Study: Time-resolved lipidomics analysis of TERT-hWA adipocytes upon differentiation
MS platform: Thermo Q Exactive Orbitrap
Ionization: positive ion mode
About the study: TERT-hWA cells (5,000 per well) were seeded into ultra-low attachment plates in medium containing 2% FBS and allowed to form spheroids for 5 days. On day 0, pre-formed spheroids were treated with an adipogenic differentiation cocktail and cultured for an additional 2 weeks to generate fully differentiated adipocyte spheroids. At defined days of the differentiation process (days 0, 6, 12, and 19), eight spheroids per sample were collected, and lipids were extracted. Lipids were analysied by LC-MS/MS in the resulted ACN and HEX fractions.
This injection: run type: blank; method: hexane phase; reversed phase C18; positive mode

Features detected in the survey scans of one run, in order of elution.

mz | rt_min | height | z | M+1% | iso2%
332.9992 | 17.28 | 3.8e4 | - | - | -
1003.6585 | 17.32 | 1.8e5 | 1 | 59 | -
332.2797 | 17.32 | 9.1e4 | - | - | -
987.6844 | 17.32 | 8.3e4 | 1 | 58 | -
921.7527 | 17.32 | 5.5e4 | - | - | -
332.9157 | 17.32 | 4.7e4 | - | - | -
455.3139 | 17.32 | 4.6e4 | - | - | -
375.2145 | 17.32 | 4.1e4 | - | - | -
385.1541 | 17.37 | 5.0e4 | - | - | -
355.2817 | 17.37 | 4.2e4 | - | - | -
385.7756 | 17.37 | 4.2e4 | - | - | -
432.2810 | 17.37 | 3.8e4 | - | - | -
837.6378 | 17.41 | 8.3e4 | - | - | -
400.2977 | 17.41 | 4.3e4 | - | - | -
563.3707 | 17.41 | 3.7e4 | - | - | -
553.1988 | 17.41 | 3.4e4 | - | - | -
316.2121 | 17.46 | 3.8e4 | - | - | -
897.6948 | 17.50 | 1.6e5 | 1 | 52 | -
712.6458 | 17.50 | 1.3e5 | 1 | 48 | -
892.7395 | 17.50 | 1.3e5 | 1 | 66 | -
717.6010 | 17.50 | 1.0e5 | - | - | -
283.1515 | 17.50 | 5.2e4 | - | - | -
460.3063 | 17.50 | 4.6e4 | - | - | -
409.2717 | 17.50 | 4.1e4 | - | - | -
274.1647 | 17.50 | 3.6e4 | - | - | -
995.3324 | 17.54 | 8.2e4 | - | - | -
442.3028 | 17.54 | 5.9e4 | - | - | -
277.1419 | 17.54 | 3.5e4 | - | - | -
463.1313 | 17.54 | 3.2e4 | - | - | -
804.7085 | 17.59 | 7.0e4 | - | - | -
809.6635 | 17.59 | 6.5e4 | - | - | -
384.3474 | 17.59 | 3.6e4 | - | - | -
278.1317 | 17.59 | 3.6e4 | - | - | -
742.7629 | 17.63 | 3.6e4 | - | - | -
327.1783 | 17.63 | 3.4e4 | - | - | -
871.6797 | 17.68 | 1.0e5 | 1 | 55 | -
469.3296 | 17.68 | 9.9e4 | - | - | -
866.7238 | 17.68 | 9.7e4 | - | - | -
337.2350 | 17.68 | 5.2e4 | - | - | -
513.3715 | 17.68 | 4.7e4 | - | - | -
327.1417 | 17.68 | 4.0e4 | - | - | -
778.6933 | 17.72 | 6.8e4 | - | - | -
783.6484 | 17.72 | 6.0e4 | - | - | -
674.7751 | 17.72 | 4.6e4 | - | - | -
541.4509 | 17.72 | 4.4e4 | - | - | -
258.2068 | 17.72 | 4.1e4 | - | - | -
332.8400 | 17.72 | 3.4e4 | - | - | -
329.2301 | 17.77 | 5.7e4 | - | - | -
439.8721 | 17.77 | 4.2e4 | - | - | -
267.1206 | 17.81 | 5.4e4 | - | - | -
752.6775 | 17.81 | 5.3e4 | - | - | -
276.2174 | 17.81 | 3.8e4 | - | - | -
899.7106 | 17.90 | 1.4e5 | 1 | 64 | -
894.7554 | 17.90 | 1.4e5 | 1 | 63 | -
890.6717 | 17.90 | 7.1e4 | - | - | -
391.1075 | 17.90 | 6.7e4 | - | - | -
915.6855 | 17.90 | 6.6e4 | - | - | -
470.2462 | 17.90 | 4.6e4 | - | - | -
305.2453 | 17.90 | 4.5e4 | - | - | -
334.8372 | 17.94 | 4.6e4 | - | - | -
283.1903 | 17.94 | 4.0e4 | - | - | -
258.1703 | 17.94 | 3.8e4 | - | - | -
252.2172 | 17.94 | 3.7e4 | - | - | -
863.6538 | 17.99 | 5.9e4 | - | - | -
330.3004 | 17.99 | 4.0e4 | - | - | -
847.6795 | 18.03 | 1.4e5 | 1 | 61 | -
906.8266 | 18.03 | 6.8e4 | - | - | -
672.7776 | 18.03 | 4.7e4 | - | - | -
288.1806 | 18.03 | 4.7e4 | - | - | -
448.3509 | 18.03 | 4.5e4 | - | - | -
310.2005 | 18.03 | 4.3e4 | - | - | -
332.0058 | 18.03 | 4.1e4 | - | - | -
842.7233 | 18.08 | 1.9e5 | 1 | 61 | -
818.7831 | 18.08 | 9.8e4 | - | - | -
874.7850 | 18.08 | 9.0e4 | - | - | -
338.2690 | 18.08 | 4.9e4 | - | - | -
422.2902 | 18.08 | 4.1e4 | - | - | -
832.7393 | 18.12 | 1.8e5 | 1 | 55 | -
902.8169 | 18.12 | 1.7e5 | 1 | 71 | -
888.8022 | 18.12 | 9.7e4 | 1 | 64 | -
892.6700 | 18.12 | 9.6e4 | - | - | -
860.7726 | 18.12 | 7.5e4 | - | - | -
823.7449 | 18.12 | 6.4e4 | - | - | -
751.5628 | 18.12 | 5.3e4 | - | - | -
271.2270 | 18.12 | 4.9e4 | - | - | -
262.0505 | 18.12 | 4.3e4 | - | - | -
497.4249 | 18.17 | 5.9e4 | - | - | -
631.8096 | 18.17 | 4.5e4 | - | - | -
400.2974 | 18.17 | 4.3e4 | - | - | -
253.2162 | 18.21 | 5.6e4 | - | - | -
268.1756 | 18.21 | 5.5e4 | - | - | -
604.7903 | 18.21 | 5.2e4 | - | - | -
289.1414 | 18.21 | 4.6e4 | - | - | -
368.2644 | 18.21 | 4.2e4 | - | - | -
876.8011 | 18.25 | 1.8e5 | 1 | 68 | -
760.8228 | 18.25 | 1.4e5 | - | - | -
272.9413 | 18.25 | 4.6e4 | - | - | -
356.3889 | 18.25 | 4.5e4 | - | - | -
736.5438 | 18.25 | 4.3e4 | - | - | -
402.3579 | 18.25 | 4.1e4 | - | - | -
298.2456 | 18.25 | 3.9e4 | - | - | -
807.7269 | 18.30 | 1.3e5 | - | - | -
862.7848 | 18.30 | 1.1e5 | 1 | 69 | -
1187.9405 | 18.30 | 8.1e4 | 1 | 101 | -
834.7560 | 18.30 | 7.9e4 | - | - | -
974.8136 | 18.30 | 5.1e4 | - | - | -
850.7836 | 18.30 | 5.0e4 | - | - | -
460.3058 | 18.30 | 4.3e4 | - | - | -
326.2688 | 18.30 | 4.3e4 | - | - | -
889.6687 | 18.34 | 1.2e5 | 1 | 61 | -
567.8924 | 18.34 | 4.9e4 | - | - | -
666.6874 | 18.34 | 4.6e4 | - | - | -
480.1584 | 18.34 | 4.4e4 | - | - | -
278.1315 | 18.34 | 4.1e4 | - | - | -
740.6771 | 18.43 | 1.9e5 | 1 | 51 | -
317.1939 | 18.43 | 4.7e4 | - | - | -
332.9993 | 18.43 | 4.6e4 | - | - | -
457.3504 | 18.43 | 4.3e4 | - | - | -
271.1887 | 18.43 | 3.7e4 | - | - | -
745.6324 | 18.48 | 1.3e5 | 1 | 45 | -
420.9685 | 18.48 | 5.5e4 | - | - | -
964.7851 | 18.48 | 5.1e4 | - | - | -
359.8590 | 18.48 | 4.6e4 | - | - | -
352.2335 | 18.48 | 4.5e4 | - | - | -
920.7715 | 18.52 | 8.1e4 | - | - | -
376.0604 | 18.52 | 4.2e4 | - | - | -
701.2563 | 18.52 | 3.6e4 | - | - | -
429.2614 | 18.61 | 4.9e4 | - | - | -
479.3935 | 18.61 | 4.6e4 | - | - | -
415.2728 | 18.66 | 8.7e4 | - | - | -
538.8002 | 18.66 | 6.2e4 | - | - | -
368.8720 | 18.66 | 4.4e4 | - | - | -
283.9731 | 18.66 | 3.8e4 | - | - | -
277.1420 | 18.66 | 3.8e4 | - | - | -
338.2322 | 18.66 | 3.6e4 | - | - | -
987.6846 | 18.70 | 1.4e5 | 1 | 63 | -
1003.6591 | 18.70 | 1.0e5 | - | - | -
335.1747 | 18.70 | 6.2e4 | - | - | -
334.3317 | 18.70 | 4.5e4 | - | - | -
761.2216 | 18.70 | 4.1e4 | - | - | -
271.0330 | 18.75 | 5.8e4 | - | - | -
488.9559 | 18.75 | 4.9e4 | - | - | -
827.6536 | 18.79 | 9.2e4 | 1 | 63 | -
384.2079 | 18.79 | 7.9e4 | - | - | -
478.1786 | 18.79 | 5.4e4 | - | - | -
455.3138 | 18.79 | 4.9e4 | - | - | -
295.1517 | 18.79 | 3.8e4 | - | - | -
780.7087 | 18.84 | 8.6e4 | - | - | -
785.6636 | 18.84 | 8.1e4 | - | - | -
253.1420 | 18.84 | 5.6e4 | - | - | -
571.4365 | 18.84 | 5.4e4 | - | - | -
285.1311 | 18.84 | 4.7e4 | - | - | -
317.3053 | 18.84 | 4.6e4 | - | - | -
352.1029 | 18.84 | 4.2e4 | - | - | -
927.7414 | 18.88 | 9.9e4 | - | - | -
446.8882 | 18.88 | 7.3e4 | - | - | -
299.2582 | 18.88 | 5.7e4 | - | - | -
293.2094 | 18.88 | 4.7e4 | - | - | -
674.7751 | 18.88 | 4.6e4 | - | - | -
672.7782 | 18.88 | 4.5e4 | - | - | -
283.1754 | 18.88 | 4.3e4 | - | - | -
959.7471 | 18.92 | 1.7e5 | 1 | 70 | -
975.7206 | 18.92 | 1.6e5 | - | - | -
583.3781 | 18.92 | 8.1e4 | - | - | -
923.7872 | 18.92 | 7.0e4 | - | - | -
385.2352 | 18.92 | 5.8e4 | - | - | -
858.7556 | 18.92 | 4.6e4 | - | - | -
293.1732 | 18.97 | 5.8e4 | - | - | -
362.7592 | 18.97 | 5.3e4 | - | - | -
278.2692 | 18.97 | 4.5e4 | - | - | -
274.1646 | 18.97 | 4.2e4 | - | - | -
1128.8028 | 19.01 | 1.7e5 | 1 | 87 | -
1149.7334 | 19.01 | 1.1e5 | - | - | -
462.1470 | 19.01 | 5.3e4 | - | - | -
456.2304 | 19.01 | 4.5e4 | - | - | -
562.5201 | 19.01 | 4.4e4 | - | - | -
460.3061 | 19.01 | 4.3e4 | - | - | -
332.9156 | 19.01 | 3.9e4 | - | - | -
311.1469 | 19.10 | 5.8e4 | - | - | -
295.2119 | 19.10 | 5.0e4 | - | - | -
278.1314 | 19.10 | 5.0e4 | - | - | -
439.8721 | 19.10 | 4.6e4 | - | - | -
476.9046 | 19.10 | 4.4e4 | - | - | -
276.1192 | 19.10 | 4.3e4 | - | - | -
276.2171 | 19.10 | 4.3e4 | - | - | -
950.8014 | 19.15 | 1.5e5 | 1 | 69 | -
916.8331 | 19.15 | 1.2e5 | 1 | 83 | -
955.7567 | 19.15 | 1.1e5 | 1 | 62 | -
902.8166 | 19.15 | 9.7e4 | 1 | 73 | -
888.8050 | 19.15 | 9.5e4 | - | - | -
332.0055 | 19.15 | 4.7e4 | - | - | -
277.1414 | 19.15 | 4.4e4 | - | - | -
886.7693 | 19.19 | 5.9e4 | - | - | -
330.3002 | 19.19 | 4.9e4 | - | - | -
431.9178 | 19.24 | 9.2e4 | - | - | -
306.2427 | 19.24 | 8.3e4 | - | - | -
429.3192 | 19.24 | 6.8e4 | - | - | -
268.1756 | 19.24 | 5.6e4 | - | - | -
356.3889 | 19.24 | 5.6e4 | - | - | -
385.2924 | 19.24 | 5.5e4 | - | - | -
974.8118 | 19.24 | 5.3e4 | - | - | -
272.2221 | 19.24 | 4.4e4 | - | - | -
820.8428 | 19.28 | 1.8e5 | 1 | 56 | -
825.7742 | 19.28 | 1.5e5 | 1 | 49 | -
936.8211 | 19.28 | 1.4e5 | 1 | 64 | -
825.6126 | 19.28 | 1.3e5 | - | - | -
961.6661 | 19.28 | 1.3e5 | 1 | 75 | -
910.6687 | 19.28 | 1.2e5 | - | - | -
825.6286 | 19.28 | 1.1e5 | - | - | -
274.1713 | 19.28 | 8.3e4 | - | - | -
820.6122 | 19.28 | 8.2e4 | - | - | -
261.1311 | 19.28 | 7.8e4 | - | - | -
402.3578 | 19.28 | 6.4e4 | - | - | -
751.5631 | 19.28 | 5.7e4 | - | - | -
304.3000 | 19.28 | 5.5e4 | - | - | -
300.2168 | 19.28 | 5.2e4 | - | - | -
480.1580 | 19.28 | 5.1e4 | - | - | -
567.8919 | 19.28 | 4.7e4 | - | - | -
355.2816 | 19.28 | 4.5e4 | - | - | -
268.2121 | 19.33 | 1.5e5 | - | - | -
922.7833 | 19.33 | 1.4e5 | - | - | -
1029.6581 | 19.33 | 1.4e5 | - | - | -
328.3576 | 19.33 | 1.1e5 | - | - | -
959.7917 | 19.33 | 9.2e4 | - | - | -
1019.6239 | 19.33 | 6.2e4 | - | - | -
964.7834 | 19.33 | 5.8e4 | - | - | -
666.6872 | 19.33 | 5.3e4 | - | - | -
766.5799 | 19.33 | 5.0e4 | - | - | -
289.1413 | 19.33 | 4.8e4 | - | - | -
317.1938 | 19.33 | 4.5e4 | - | - | -
700.6287 | 19.37 | 1.9e5 | 1 | 61 | -
646.4594 | 19.37 | 6.1e4 | - | - | -
770.8515 | 19.42 | 1.3e5 | - | - | -
705.5828 | 19.42 | 1.3e5 | 1 | 42 | -
521.4566 | 19.42 | 7.9e4 | - | - | -
541.4507 | 19.42 | 4.9e4 | - | - | -
381.3404 | 19.42 | 4.6e4 | - | - | -
288.2252 | 19.42 | 4.5e4 | - | - | -
750.7941 | 19.46 | 9.6e4 | - | - | -
837.7690 | 19.46 | 6.7e4 | - | - | -
682.8069 | 19.51 | 1.2e5 | - | - | -
954.7590 | 19.51 | 5.3e4 | - | - | -
460.3061 | 19.51 | 5.0e4 | - | - | -
368.2917 | 19.55 | 4.5e4 | - | - | -
789.6382 | 19.60 | 1.3e5 | 1 | 58 | -
1128.8030 | 19.60 | 6.1e4 | - | - | -
495.8343 | 19.60 | 5.3e4 | - | - | -
865.7260 | 19.65 | 1.9e5 | 1 | 65 | -
893.7000 | 19.69 | 1.4e5 | 1 | 64 | -
378.9006 | 19.69 | 8.0e4 | - | - | -
329.2301 | 19.69 | 4.2e4 | - | - | -
922.7868 | 19.73 | 1.5e5 | 1 | 63 | -
927.7425 | 19.73 | 1.2e5 | 1 | 67 | -
499.9052 | 19.78 | 6.4e4 | - | - | -
709.5155 | 19.78 | 6.2e4 | - | - | -
538.8003 | 19.78 | 5.3e4 | - | - | -
777.8130 | 19.78 | 5.1e4 | - | - | -
674.7755 | 19.78 | 4.0e4 | - | - | -
919.7160 | 19.83 | 1.4e5 | 1 | 60 | -
731.5981 | 19.83 | 9.0e4 | - | - | -
311.1468 | 19.83 | 4.9e4 | - | - | -
368.8717 | 19.83 | 4.6e4 | - | - | -
277.1418 | 19.83 | 4.3e4 | - | - | -
828.8100 | 19.87 | 1.1e5 | - | - | -
442.3027 | 19.87 | 6.7e4 | - | - | -
391.1074 | 19.87 | 6.3e4 | - | - | -
560.5212 | 19.87 | 6.2e4 | - | - | -
588.5525 | 19.87 | 6.1e4 | - | - | -
631.8097 | 19.87 | 4.8e4 | - | - | -
439.8724 | 19.87 | 4.6e4 | - | - | -
429.8439 | 19.87 | 4.3e4 | - | - | -
901.7267 | 19.91 | 7.6e4 | - | - | -
732.6015 | 19.91 | 7.1e4 | - | - | -
311.2560 | 19.91 | 7.1e4 | - | - | -
335.1747 | 19.91 | 6.2e4 | - | - | -
269.0744 | 19.91 | 5.6e4 | - | - | -
563.3704 | 19.91 | 5.3e4 | - | - | -
385.2354 | 19.91 | 4.5e4 | - | - | -
293.2095 | 19.91 | 4.3e4 | - | - | -
330.3004 | 19.91 | 4.3e4 | - | - | -
1128.8028 | 19.96 | 7.7e4 | 1 | 82 | -
829.6689 | 19.96 | 7.6e4 | - | - | -
271.0330 | 19.96 | 6.5e4 | - | - | -
468.8154 | 19.96 | 6.4e4 | - | - | -
427.8469 | 19.96 | 6.3e4 | - | - | -
359.8591 | 19.96 | 5.0e4 | - | - | -
562.5203 | 19.96 | 4.9e4 | - | - | -
421.8888 | 19.96 | 4.1e4 | - | - | -
536.8034 | 20.00 | 5.7e4 | - | - | -
563.8219 | 20.00 | 5.6e4 | - | - | -
300.8957 | 20.00 | 4.1e4 | - | - | -
616.8161 | 20.05 | 9.1e4 | - | - | -
394.3014 | 20.05 | 5.8e4 | - | - | -
283.1514 | 20.05 | 5.5e4 | - | - | -
455.3137 | 20.05 | 4.7e4 | - | - | -
317.3052 | 20.05 | 4.5e4 | - | - | -
945.7320 | 20.09 | 1.0e5 | 1 | 71 | 81
285.1312 | 20.09 | 4.7e4 | - | - | -
385.1541 | 20.09 | 3.9e4 | - | - | -
787.6791 | 20.14 | 6.8e4 | - | - | -
400.2332 | 20.14 | 4.9e4 | - | - | -
429.2614 | 20.14 | 4.8e4 | - | - | -
583.8796 | 20.18 | 1.6e5 | - | - | -
782.7236 | 20.18 | 1.1e5 | 1 | 69 | -
958.8799 | 20.18 | 9.7e4 | 1 | 74 | -
338.2321 | 20.18 | 4.8e4 | - | - | -
773.2749 | 20.18 | 4.6e4 | - | - | -
329.1576 | 20.18 | 4.5e4 | - | - | -
332.8400 | 20.18 | 4.5e4 | - | - | -
368.2919 | 20.18 | 4.3e4 | - | - | -
363.9300 | 20.22 | 8.1e4 | - | - | -
422.2902 | 20.22 | 5.8e4 | - | - | -
288.1806 | 20.22 | 5.1e4 | - | - | -
272.2221 | 20.22 | 4.9e4 | - | - | -
329.2300 | 20.22 | 4.0e4 | - | - | -
928.8323 | 20.27 | 5.4e4 | - | - | -
317.1937 | 20.27 | 4.9e4 | - | - | -
701.2545 | 20.27 | 4.8e4 | - | - | -
352.2335 | 20.27 | 4.5e4 | - | - | -
911.6832 | 20.31 | 1.6e5 | 1 | 59 | 40
1057.6880 | 20.31 | 1.0e5 | - | - | -
938.7039 | 20.31 | 9.5e4 | - | - | -
560.4235 | 20.31 | 8.9e4 | - | - | -
831.7455 | 20.31 | 8.2e4 | - | - | -
381.3411 | 20.31 | 5.1e4 | - | - | -
319.2844 | 20.31 | 4.6e4 | - | - | -
322.2224 | 20.31 | 4.5e4 | - | - | -
575.5041 | 20.36 | 1.5e5 | - | - | -
964.8539 | 20.36 | 1.4e5 | 1 | 64 | -
989.7005 | 20.36 | 1.4e5 | - | - | -
577.5183 | 20.36 | 1.0e5 | - | - | -
987.8206 | 20.36 | 8.6e4 | - | - | -
462.1469 | 20.36 | 5.8e4 | - | - | -
666.6879 | 20.36 | 5.6e4 | - | - | -
1047.6574 | 20.36 | 5.5e4 | - | - | -
930.8477 | 20.36 | 4.8e4 | - | - | -
300.2169 | 20.36 | 4.5e4 | - | - | -
833.7469 | 20.40 | 8.6e4 | - | - | -
314.2691 | 20.45 | 1.3e5 | - | - | -
838.8390 | 20.45 | 9.3e4 | - | - | -
651.8674 | 20.45 | 8.3e4 | - | - | -
694.8327 | 20.45 | 7.3e4 | - | - | -
402.3581 | 20.45 | 4.6e4 | - | - | -
1186.8789 | 20.49 | 8.0e4 | 1 | 81 | -
938.8386 | 20.49 | 7.4e4 | - | - | -
896.7990 | 20.49 | 7.0e4 | - | - | -
356.3889 | 20.49 | 5.5e4 | - | - | -
332.3313 | 20.49 | 5.3e4 | - | - | -
304.2998 | 20.49 | 4.7e4 | - | - | -
864.7989 | 20.54 | 2.0e5 | 1 | 55 | -
885.6675 | 20.54 | 8.5e4 | - | - | -
646.4597 | 20.54 | 5.8e4 | - | - | -
276.2170 | 20.54 | 5.3e4 | - | - | -
274.1647 | 20.54 | 4.5e4 | - | - | -
735.5396 | 20.58 | 1.7e5 | - | - | -
713.5576 | 20.58 | 9.7e4 | - | - | -
310.9131 | 20.58 | 7.2e4 | - | - | -
961.8039 | 20.58 | 7.0e4 | - | - | -
355.2819 | 20.58 | 6.2e4 | - | - | -
557.4460 | 20.58 | 5.4e4 | - | - | -
488.9560 | 20.58 | 4.8e4 | - | - | -
888.8023 | 20.63 | 1.8e5 | 1 | 61 | -
736.5432 | 20.63 | 1.4e5 | - | - | -
762.8207 | 20.63 | 6.2e4 | - | - | -
330.3005 | 20.63 | 4.8e4 | - | - | -
332.0057 | 20.63 | 4.3e4 | - | - | -
368.2917 | 20.63 | 4.2e4 | - | - | -
893.7603 | 20.67 | 7.2e4 | - | - | -
389.2542 | 20.67 | 5.3e4 | - | - | -
838.7793 | 20.72 | 7.5e4 | - | - | -
852.7129 | 20.72 | 4.8e4 | - | - | -
463.1312 | 20.76 | 4.2e4 | - | - | -
926.8163 | 20.81 | 1.5e5 | 1 | 61 | -
931.7738 | 20.81 | 1.1e5 | 1 | 59 | -
672.7782 | 20.81 | 4.4e4 | - | - | -
883.7165 | 20.85 | 9.2e4 | - | - | -
293.2099 | 20.85 | 5.3e4 | - | - | -
490.8698 | 20.90 | 1.6e5 | - | - | -
571.4353 | 20.90 | 4.8e4 | - | - | -
305.2454 | 20.90 | 4.8e4 | - | - | -
278.2693 | 20.90 | 4.0e4 | - | - | -
515.8923 | 20.94 | 1.5e5 | - | - | -
815.7112 | 20.94 | 1.1e5 | 1 | 54 | -
271.0331 | 20.94 | 5.9e4 | - | - | -
504.3628 | 20.94 | 5.3e4 | - | - | -
329.1577 | 20.94 | 4.7e4 | - | - | -
338.2322 | 20.94 | 4.2e4 | - | - | -
699.7971 | 20.94 | 3.7e4 | - | - | -
576.3694 | 20.99 | 5.1e4 | - | - | -
513.3715 | 20.99 | 4.5e4 | - | - | -
455.3139 | 21.03 | 5.5e4 | - | - | -
385.1543 | 21.03 | 4.6e4 | - | - | -
300.2170 | 21.03 | 4.2e4 | - | - | -
368.2648 | 21.03 | 4.2e4 | - | - | -
324.2748 | 21.08 | 1.5e5 | - | - | -
684.8038 | 21.08 | 7.5e4 | - | - | -
777.8132 | 21.17 | 5.4e4 | - | - | -
389.3461 | 21.17 | 4.0e4 | - | - | -
986.9123 | 21.21 | 1.3e5 | 1 | 68 | -
916.8333 | 21.21 | 1.1e5 | 1 | 56 | -
